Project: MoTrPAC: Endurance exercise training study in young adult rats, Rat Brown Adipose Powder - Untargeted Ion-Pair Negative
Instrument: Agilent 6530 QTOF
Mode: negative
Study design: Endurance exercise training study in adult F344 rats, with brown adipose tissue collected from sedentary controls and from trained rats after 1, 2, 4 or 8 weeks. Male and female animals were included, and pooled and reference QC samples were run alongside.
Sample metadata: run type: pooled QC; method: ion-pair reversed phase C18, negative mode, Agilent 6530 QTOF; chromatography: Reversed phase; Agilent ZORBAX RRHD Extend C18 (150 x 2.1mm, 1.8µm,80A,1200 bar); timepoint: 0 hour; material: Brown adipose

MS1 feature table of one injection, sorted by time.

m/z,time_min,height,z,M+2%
534.282,15.30,4.8e3,-,-
362.194,15.30,4.5e3,-,-
820.517,15.30,3.7e3,1,-
1117.567,15.30,3.5e3,1,-
382.296,15.30,2.8e3,-,-
385.270,15.30,2.2e3,-,-
363.198,15.30,1.8e3,-,-
664.416,15.30,1.8e3,-,-
143.991,15.32,4.2e3,-,-
1134.658,15.32,3.9e3,1,-
806.501,15.32,3.8e3,-,-
313.175,15.32,2.6e3,-,-
1131.677,15.32,2.3e3,1,35
718.354,15.32,2.0e3,-,-
309.205,15.33,9.0e3,1,-
540.333,15.33,5.0e3,1,-
455.410,15.33,4.9e3,-,-
721.327,15.33,3.6e3,1,-
807.508,15.33,3.4e3,-,-
530.303,15.33,2.7e3,-,-
724.303,15.33,2.7e3,1,-
477.391,15.33,2.3e3,-,-
391.208,15.33,1.9e3,-,-
394.181,15.33,1.8e3,-,-
1045.667,15.35,8.6e3,1,25
472.232,15.35,8.2e3,-,-
484.364,15.35,5.4e3,1,-
950.387,15.35,5.2e3,1,-
352.244,15.35,2.3e3,-,-
568.349,15.35,2.2e3,-,-
353.216,15.35,2.1e3,-,-
141.016,15.35,2.1e3,-,-
572.316,15.37,9.3e3,1,-
982.209,15.37,8.7e3,1,11
1067.186,15.37,5.9e3,1,-
351.221,15.37,5.3e3,-,-
1067.648,15.37,3.4e3,1,-
283.264,15.37,3.3e3,-,-
1152.162,15.37,3.2e3,1,-
487.339,15.37,3.2e3,-,-
